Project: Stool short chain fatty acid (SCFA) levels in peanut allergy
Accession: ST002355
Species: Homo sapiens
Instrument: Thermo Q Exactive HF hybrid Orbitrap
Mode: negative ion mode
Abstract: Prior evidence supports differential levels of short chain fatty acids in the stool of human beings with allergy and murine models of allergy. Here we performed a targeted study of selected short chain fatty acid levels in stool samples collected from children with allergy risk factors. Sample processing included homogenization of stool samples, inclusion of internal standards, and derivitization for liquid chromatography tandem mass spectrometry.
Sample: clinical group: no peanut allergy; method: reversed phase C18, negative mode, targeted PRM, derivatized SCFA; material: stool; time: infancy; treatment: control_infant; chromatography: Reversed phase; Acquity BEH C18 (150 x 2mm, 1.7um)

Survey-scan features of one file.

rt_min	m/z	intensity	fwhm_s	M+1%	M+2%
5.22	280.106	5.9e3	2	-	-
5.22	265.095	9.7e3	4	-	-
5.22	264.890	5.7e3	4	-	-
5.23	207.878	1.3e4	15	-	-
5.23	251.079	8.2e3	2	-	-
5.23	169.050	6.9e3	2	-	-
5.23	182.977	6.3e3	9	-	-
5.23	150.934	6.9e3	31	-	-
5.23	171.019	6.5e3	21	-	-
5.23	272.035	6.6e3	2	-	-
5.23	197.076	6.5e3	5	-	-
5.23	161.002	6.0e3	2	-	-
5.24	291.008	1.3e4	4	-	-
5.24	308.998	1.3e4	3	-	-
5.24	353.857	6.8e3	5	-	-
5.24	387.876	6.0e3	7	-	-
5.24	288.937	7.4e3	22	-	-
5.24	174.998	6.4e3	4	-	-
5.24	168.980	6.1e3	23	-	-
5.25	210.983	5.6e3	3	-	-
5.26	249.964	6.2e3	13	-	-
5.26	172.957	6.5e3	21	-	-
5.27	354.896	5.9e3	3	-	-
5.27	308.917	5.8e3	2	-	-
5.28	362.942	5.6e3	2	-	-
5.28	353.857	8.4e3	6	-	-
5.28	191.019	8.2e3	15	-	-
5.28	236.887	6.9e3	10	-	-
5.28	186.892	5.9e3	3	-	-
5.29	185.027	6.9e3	9	-	-
5.29	237.898	6.6e3	11	-	-
5.29	282.074	6.2e3	3	-	-
5.29	204.993	5.6e3	4	-	-
5.29	174.828	7.0e3	9	-	-
5.30	294.110	2.5e4	3	-	-
5.30	240.871	6.0e3	21	-	-
5.30	264.910	6.0e3	8	-	-
5.30	387.835	5.7e3	5	-	-
5.31	179.902	6.4e3	8	-	-
5.31	336.891	5.8e3	15	-	-
5.32	235.859	7.0e3	4	-	-
5.32	331.023	5.6e3	7	-	-
5.32	235.992	2.8e4	16	-	-
5.32	207.985	1.1e4	16	-	-
5.32	194.905	7.8e3	32	-	-
5.32	252.884	5.7e3	6	-	-
5.32	348.168	1.5e4	3	-	-
5.32	446.907	8.1e3	38	-	-
5.33	174.997	7.7e3	11	-	-
5.33	200.890	6.7e3	5	-	-
5.33	346.802	6.4e3	13	-	-
5.33	315.834	5.8e3	5	-	-
5.33	258.819	5.8e3	13	-	-
5.33	429.860	7.6e3	41	-	-
5.33	204.937	6.3e3	7	-	-
5.33	351.901	5.9e3	10	-	-
5.34	200.919	7.2e3	1	-	-
5.34	359.148	7.1e3	2	-	-
5.34	231.871	6.0e3	7	-	-
5.34	272.925	5.6e3	2	-	-
5.34	191.931	6.9e3	2	-	-
5.35	214.048	8.2e3	60	-	-
5.35	154.898	6.3e3	3	-	-
5.35	231.854	5.7e3	2	-	-
5.36	323.100	7.7e3	3	-	-
5.36	331.109	7.6e3	3	-	-
5.36	159.886	7.0e3	9	-	-
5.36	304.090	7.0e3	4	-	-
5.36	318.875	6.1e3	20	-	-
5.36	308.917	6.0e3	5	-	-
5.36	368.890	5.8e3	14	-	-
5.36	238.083	1.6e4	3	-	-
5.36	259.934	7.6e3	20	-	-
5.36	200.881	6.1e3	13	-	-
5.36	276.992	5.8e3	3	-	-
5.37	216.937	1.0e4	79	-	-
5.37	345.865	7.0e3	19	-	-
5.37	253.904	6.0e3	6	-	-
5.37	262.893	6.6e3	5	-	-
5.38	301.071	9.8e3	4	-	-
5.38	265.951	7.9e3	15	-	-
5.38	235.988	6.5e3	4	-	-
5.38	307.917	6.3e3	12	-	-
5.38	154.898	5.6e3	6	-	-
5.38	175.116	1.1e4	2	-	-
5.38	353.857	7.9e3	3	-	-
5.38	328.090	7.5e3	3	-	-
5.38	227.967	7.1e3	34	-	-
5.38	276.880	5.5e3	3	-	-
5.39	174.828	6.7e3	12	-	-
5.39	172.097	9.4e3	3	-	-
5.39	331.023	7.3e3	6	-	-
5.39	228.994	6.7e3	18	-	-
5.39	231.871	6.1e3	2	-	-
5.39	197.076	6.0e3	2	-	-
5.40	456.215	7.3e3	2	-	-
5.40	366.179	6.1e3	2	-	-
5.40	273.924	7.1e3	10	-	-
5.41	195.907	6.3e3	12	-	-
5.41	220.849	5.9e3	3	-	-
